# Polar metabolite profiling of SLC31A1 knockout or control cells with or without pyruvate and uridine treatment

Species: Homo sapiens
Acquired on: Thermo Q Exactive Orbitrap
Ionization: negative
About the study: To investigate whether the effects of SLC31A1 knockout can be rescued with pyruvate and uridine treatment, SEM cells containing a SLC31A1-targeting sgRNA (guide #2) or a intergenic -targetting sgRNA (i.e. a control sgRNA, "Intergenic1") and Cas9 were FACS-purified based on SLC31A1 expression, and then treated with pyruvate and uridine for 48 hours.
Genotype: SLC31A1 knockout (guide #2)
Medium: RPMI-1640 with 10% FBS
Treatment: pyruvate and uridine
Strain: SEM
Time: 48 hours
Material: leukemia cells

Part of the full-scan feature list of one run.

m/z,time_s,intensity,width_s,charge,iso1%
173.007,317,1.4e6,10,-,-
140.990,317,1.2e6,10,-,-
307.127,317,1.1e6,13,-,-
199.022,318,1.0e6,7,-,-
88.107,318,8.7e5,7,-,-
277.009,318,6.4e5,6,-,-
258.101,321,1.1e6,6,-,-
259.970,321,1.3e6,27,-,-
246.023,321,8.3e5,27,-,-
303.984,321,7.9e5,7,-,-
126.986,321,7.5e5,12,-,-
273.999,323,7.0e5,4,-,-
338.958,326,4.8e5,3,-,-
262.983,326,1.0e6,7,-,-
167.988,326,6.4e5,6,-,-
128.035,327,1.0e6,15,-,-
151.994,327,4.4e5,6,-,-
394.745,328,1.2e6,4,-,-
257.865,328,9.2e5,4,-,-
156.996,329,6.2e5,12,-,-
395.914,330,9.0e5,12,-,-
229.962,330,4.7e5,25,-,-
307.004,330,1.5e6,10,-,-
206.990,330,7.3e5,7,-,-
306.956,331,1.0e6,12,-,-
395.926,331,9.3e5,9,-,-
124.987,332,1.3e6,21,-,-
179.996,332,1.1e6,15,-,-
243.985,332,9.5e5,10,-,-
200.983,332,9.4e5,13,-,-
352.981,332,8.0e5,22,-,-
229.999,333,8.4e5,4,-,-
90.028,333,7.7e5,55,-,-
188.984,333,6.8e5,12,-,-
173.008,333,6.6e5,7,-,-
261.062,333,6.0e5,21,-,-
170.019,333,5.0e5,6,-,-
380.986,333,4.4e5,6,-,-
618.959,334,5.0e5,13,-,-
303.957,334,3.8e5,7,-,-
87.996,335,1.0e6,16,-,-
594.979,335,1.0e6,33,-,-
122.007,335,7.9e5,7,-,-
194.011,335,7.6e5,12,-,-
88.106,335,5.0e5,6,-,-
94.996,336,1.6e6,27,-,-
189.992,336,1.1e6,21,-,-
159.030,336,9.0e5,16,-,-
156.001,336,6.9e5,22,-,-
176.018,336,4.6e5,10,-,-
201.021,338,1.2e6,16,-,-
230.995,338,6.3e5,7,-,-
394.882,340,1.2e6,10,-,-
261.227,340,5.1e5,7,-,-
306.956,342,9.8e5,13,-,-
176.984,342,6.1e5,18,-,-
241.974,342,5.5e5,22,-,-
122.994,342,5.2e5,6,-,-
257.945,343,1.1e6,17,-,-
141.019,344,1.3e6,19,-,-
395.051,344,1.1e6,12,-,-
179.996,344,9.3e5,16,-,-
122.025,345,1.2e6,40,-,-
255.233,345,7.2e5,33,-,-
618.957,347,7.3e5,6,-,-
188.984,347,5.7e5,6,-,-
87.996,348,1.5e6,7,-,-
126.968,348,1.4e6,55,-,-
416.947,348,1.3e6,6,-,-
292.965,348,1.0e6,29,-,-
111.994,348,1.0e6,16,-,-
759.974,348,9.7e5,12,-,-
200.013,348,6.8e5,19,-,-
168.046,348,6.6e5,6,-,-
197.006,348,6.3e5,7,-,-
310.977,348,5.7e5,9,-,-
76.748,348,5.4e5,10,-,-
147.020,348,5.3e5,15,-,-
307.127,348,5.2e5,7,-,-
306.841,348,5.1e5,9,-,-
277.009,348,5.1e5,8,-,-
170.019,348,3.6e5,6,-,-
302.015,349,4.2e5,9,-,-
154.996,349,9.7e5,12,-,-
415.010,351,6.2e5,19,-,-
394.756,352,1.4e6,3,-,-
394.882,352,9.4e5,13,-,-
234.985,352,4.3e5,16,-,-
85.029,352,1.2e6,32,-,-
307.003,352,9.2e5,6,-,-
153.946,352,3.6e5,10,-,-
395.191,354,7.2e5,6,-,-
257.937,354,5.1e5,5,-,-
102.020,354,1.3e6,16,-,-
106.996,354,1.1e6,6,-,-
149.998,354,6.6e5,19,-,-
338.958,355,8.3e5,43,-,-
429.936,355,3.4e5,9,-,-
257.873,355,1.2e6,15,-,-
153.989,355,9.9e5,21,-,-
174.013,355,3.2e5,9,-,-
130.023,357,6.4e5,18,-,-
197.977,357,4.8e5,7,-,-
194.011,357,4.5e5,7,-,-
257.864,358,5.2e5,6,-,-
87.997,358,1.1e6,12,-,-
121.029,358,8.8e5,24,-,-
822.914,358,8.7e5,16,-,-
380.986,358,8.1e5,35,-,-
71.014,358,7.4e5,29,-,-
228.951,358,7.1e5,9,-,-
395.914,359,8.0e5,15,-,-
395.995,360,8.1e5,21,-,-
458.909,360,6.9e5,9,-,-
105.019,360,5.0e5,15,-,-
234.970,360,4.0e5,9,-,-
307.129,360,3.7e5,10,-,-
76.748,360,3.4e5,15,-,-
396.176,360,2.9e5,9,-,-
154.996,361,8.0e5,7,-,-
87.009,361,7.3e5,24,-,-
587.995,361,4.5e5,10,-,-
229.999,362,3.0e5,10,-,-
257.867,363,7.2e5,6,-,-
139.030,363,2.7e5,6,-,-
306.837,363,2.6e5,3,-,-
154.015,364,9.8e5,19,-,-
152.985,364,9.4e5,6,-,-
156.001,364,5.9e5,16,-,-
202.987,364,5.4e5,13,-,-
185.965,364,5.1e5,9,-,-
154.048,364,4.0e5,12,-,-
167.988,364,4.0e5,16,-,-
108.003,366,8.0e5,6,-,-
124.987,366,6.1e5,6,-,-
98.994,366,3.1e5,6,-,-
80.965,366,3.1e5,10,-,-
812.924,367,8.4e5,13,-,-
228.951,367,6.6e5,7,-,-
391.033,367,6.6e5,6,-,-
154.996,369,1.2e6,9,-,-
232.986,369,8.4e5,6,-,-
88.107,369,4.8e5,25,-,-
234.985,369,4.3e5,21,-,-
142.015,369,3.2e5,6,-,-
106.996,370,1.1e6,7,-,-
261.974,370,6.9e5,6,-,-
795.941,370,5.8e5,9,-,-
153.946,370,4.4e5,18,-,-
228.997,370,2.6e5,5,-,-
396.909,371,4.4e5,6,-,-
395.051,373,1.2e6,16,-,-
395.186,373,5.8e5,7,-,-
257.869,373,1.2e6,12,-,-
156.996,373,5.8e5,18,-,-
111.994,373,5.1e5,16,-,-
394.761,375,1.5e6,7,-,-
277.996,375,9.1e5,12,-,-
87.996,375,8.4e5,10,-,-
121.029,375,6.6e5,16,-,-
124.987,375,5.9e5,19,-,-
235.978,375,4.6e5,12,-,-
396.022,376,7.9e5,6,-,-
394.915,376,9.1e5,7,-,-
105.019,376,5.5e5,16,-,-
228.008,376,4.4e5,7,-,-
71.014,376,4.3e5,7,-,-
306.842,376,3.5e5,12,-,-
306.949,377,9.5e5,21,-,-
395.914,377,9.3e5,15,-,-
395.926,377,8.4e5,15,-,-
307.015,377,6.2e5,13,-,-
94.996,378,9.0e5,13,-,-
229.016,378,8.5e5,9,-,-
201.021,378,8.0e5,7,-,-
205.974,378,8.0e5,16,-,-
197.977,378,6.3e5,16,-,-
123.986,378,5.9e5,7,-,-
257.938,379,5.2e5,10,-,-
258.091,379,1.4e6,6,-,-
306.967,379,1.3e6,15,-,-
259.970,379,8.2e5,21,-,-
108.003,379,7.4e5,15,-,-
202.987,379,5.5e5,15,-,-
88.004,379,3.4e5,6,-,-
396.175,379,3.1e5,9,-,-
258.018,380,7.4e5,6,-,-
214.995,380,8.8e5,27,-,-
246.023,380,7.9e5,7,-,-
352.981,380,6.7e5,19,-,-
150.002,380,6.1e5,6,-,-
189.992,380,5.5e5,6,-,-
353.975,380,4.9e5,10,-,-
106.996,382,1.1e6,13,-,-
307.003,382,1.1e6,10,-,-
167.988,382,7.0e5,30,-,-
258.026,382,5.6e5,6,-,-
122.993,382,3.8e5,6,-,-
394.881,383,1.0e6,10,-,-
303.957,383,2.4e5,6,-,-
88.106,383,6.2e5,13,-,-
258.097,385,8.6e5,7,-,-
306.843,386,4.1e5,4,-,-
258.088,386,9.2e5,6,-,-
106.996,388,1.4e6,9,-,-
154.996,388,1.2e6,10,-,-
153.989,388,7.8e5,10,-,-
123.986,388,7.1e5,6,-,-
201.002,388,5.9e5,19,-,-
88.107,388,5.8e5,10,-,-
153.946,388,4.8e5,9,-,-
310.978,388,3.5e5,6,-,-
156.996,388,3.5e5,27,-,-
306.967,389,1.3e6,7,-,-
258.092,389,8.3e5,6,-,-
138.023,389,5.1e5,9,-,-
152.985,391,1.1e6,27,-,-
154.996,392,8.5e5,15,-,-
395.035,394,1.3e6,18,-,-
394.741,394,5.0e5,6,-,-
198.015,394,5.1e5,21,-,-
257.874,394,4.5e5,12,-,-
372.957,394,2.2e5,6,-,-
174.013,395,3.9e5,6,-,-
98.994,395,2.7e5,10,-,-
395.941,397,8.0e5,6,-,-
594.978,397,4.5e5,5,-,-
156.001,397,4.5e5,13,-,-
248.973,397,3.0e5,10,-,-
153.945,397,2.8e5,7,-,-
153.992,398,1.2e6,10,-,-
395.183,398,6.3e5,6,-,-
177.979,398,3.1e5,9,-,-
258.095,398,2.9e5,8,-,-
378.970,398,2.2e5,12,-,-
307.022,399,4.2e5,12,-,-
335.016,399,1.9e5,7,-,-
121.029,400,7.4e5,85,-,-
270.042,400,1.7e5,15,-,-
306.949,401,5.4e5,7,-,-
182.995,401,1.5e5,6,-,-
584.977,402,2.9e5,18,-,-
136.040,403,3.5e5,73,-,-
812.924,404,1.1e6,31,1,44
107.991,404,2.7e5,10,-,-
94.996,404,2.3e5,10,-,-
153.946,404,2.0e5,15,-,-
372.957,404,1.3e5,12,-,-
130.087,406,5.1e5,34,-,-
123.009,406,3.2e5,10,-,-
283.264,406,3.0e5,19,-,-
363.997,408,1.0e6,22,-,-
245.015,409,1.4e6,19,-,-
316.040,409,2.1e5,18,-,-
200.998,409,2.0e5,45,-,-
168.984,409,1.6e5,10,-,-
761.971,409,1.5e5,10,-,-
280.104,409,1.2e5,21,-,-
84.332,409,1.1e5,6,-,-
217.020,410,6.7e5,24,-,-
553.003,410,9.1e4,7,-,-
108.003,412,2.4e5,6,-,-
537.008,412,2.1e5,6,-,-
161.036,412,1.9e5,67,-,-
417.950,412,1.1e5,6,-,-
337.042,413,2.3e5,7,-,-
394.747,413,1.3e5,4,-,-
527.025,413,9.3e4,4,-,-
201.026,413,5.2e5,22,-,-
379.978,413,2.5e5,39,-,-
178.044,413,1.0e5,7,-,-
355.052,414,8.4e5,6,1,12
261.042,414,1.1e5,8,-,-
335.043,414,1.1e5,7,-,-
291.053,415,6.4e5,6,-,-
760.970,415,5.5e5,22,-,-
365.036,415,4.7e5,13,-,-
302.052,415,3.0e5,9,-,-
320.063,415,2.6e5,6,1,22
123.009,415,2.3e5,40,-,-
324.066,415,2.0e5,12,-,-
290.057,415,2.0e5,6,-,-
137.105,415,2.0e5,24,-,-
288.917,415,1.6e5,31,-,-
221.067,415,1.2e5,21,-,-
322.981,415,1.1e5,61,-,-
669.048,415,9.0e4,6,-,-
100.040,415,8.2e4,6,-,-
347.026,415,8.1e4,4,-,-
247.027,416,3.8e5,6,-,-
382.965,416,3.6e5,28,1,16
555.022,416,2.8e5,10,1,22
335.079,416,7.7e4,6,-,-
142.015,416,1.3e6,6,-,-
141.019,416,5.8e5,7,-,-
235.046,416,3.4e5,14,-,-
273.061,416,2.4e5,9,-,-
124.988,416,2.3e5,16,-,-
301.056,416,2.2e5,6,-,-
250.065,416,1.9e5,11,-,-
254.015,416,1.5e5,6,-,-
185.987,416,1.3e5,9,-,-
137.024,416,1.3e5,6,-,-
227.067,416,9.3e4,7,-,-
363.094,416,8.4e4,4,-,-
237.091,417,2.9e5,10,-,-
291.036,417,1.8e5,16,-,-
463.083,417,8.4e4,40,-,-
333.047,418,1.6e6,10,1,16
203.037,418,1.5e6,7,-,-
323.062,418,1.4e6,12,-,-
163.061,418,1.4e6,9,-,-
247.063,418,1.1e6,6,-,-
287.041,418,8.8e5,12,1,9
153.067,418,7.7e5,12,-,-
378.989,418,5.7e5,9,-,-
189.041,418,5.4e5,13,-,-
159.011,418,5.3e5,9,-,-
363.038,418,5.0e5,11,-,-
71.014,418,4.9e5,10,-,-
377.073,418,4.7e5,9,-,-
202.040,418,4.2e5,7,-,-
169.062,418,2.9e5,9,-,-
315.072,418,2.2e5,7,-,-
103.040,418,2.0e5,12,-,-
185.009,418,1.8e5,9,-,-
133.041,418,1.7e5,12,-,-
313.057,418,1.7e5,6,-,-
134.049,418,1.6e5,6,-,-
291.072,418,1.6e5,10,-,-
91.029,418,1.5e5,18,-,-
386.973,418,1.5e5,12,-,-
347.063,418,1.4e5,10,-,-
109.029,418,1.1e5,12,-,-
377.054,418,1.1e5,12,-,-
329.052,418,1.1e5,13,-,-
421.080,418,1.0e5,6,-,-
340.992,418,9.5e4,7,-,-
258.062,418,9.4e4,23,-,-
389.052,418,8.3e4,7,-,-
467.068,418,7.4e4,10,-,-
291.008,419,4.3e5,10,-,-
318.052,419,4.2e5,9,-,-
593.960,419,2.6e5,12,-,-
307.067,419,2.6e5,15,-,-
246.067,419,2.0e5,8,-,-
557.020,419,1.9e5,10,-,-
292.011,419,1.5e5,11,-,-
452.041,419,1.3e5,9,-,-
457.058,419,7.2e4,7,-,-
120.999,419,1.5e6,12,-,-
161.009,419,1.4e6,15,-,-
165.996,419,1.2e6,12,-,-
231.051,419,1.0e6,18,1,15
275.041,419,9.9e5,19,1,16
207.051,419,9.7e5,15,-,-
187.025,419,8.2e5,15,-,-
151.051,419,7.9e5,12,-,-
116.035,419,5.5e5,18,-,-
245.030,419,5.1e5,15,-,-
169.014,419,4.4e5,21,-,-
304.068,419,3.7e5,12,1,19
123.056,419,3.7e5,15,-,-
133.014,419,3.6e5,15,-,-
126.020,419,3.4e5,22,-,-
139.999,419,3.3e5,12,-,-
289.056,419,3.3e5,13,-,-
201.982,419,2.9e5,18,-,-
237.062,419,2.9e5,13,-,-
417.069,419,2.8e5,9,1,41
256.046,419,2.7e5,7,-,-
203.020,419,2.6e5,13,-,-
315.036,419,2.6e5,13,-,-
109.041,419,2.6e5,27,-,-
317.052,419,2.5e5,19,-,-
108.004,419,2.3e5,61,-,-
271.057,419,2.1e5,7,-,-
203.056,419,2.1e5,15,-,-
122.007,419,2.0e5,15,-,-
303.072,419,1.9e5,9,-,-
439.045,419,1.9e5,9,-,-
147.049,419,1.9e5,10,-,-
140.035,419,1.7e5,45,-,-
183.078,419,1.7e5,12,-,-
146.025,419,1.6e5,64,-,-
728.994,419,1.5e5,7,-,-
144.002,419,1.5e5,18,-,-
433.062,419,1.5e5,13,-,-
199.170,419,1.4e5,28,-,-
220.083,419,1.3e5,7,-,-
385.089,419,1.2e5,14,-,-
91.249,419,1.2e5,9,-,-
311.062,419,1.2e5,6,-,-
288.975,419,1.2e5,9,-,-
357.047,419,1.0e5,7,-,-
227.020,419,9.6e4,10,-,-
362.043,419,9.4e4,13,-,-
571.017,419,9.2e4,7,-,-
465.100,419,9.0e4,13,-,-
303.084,419,8.9e4,6,-,-
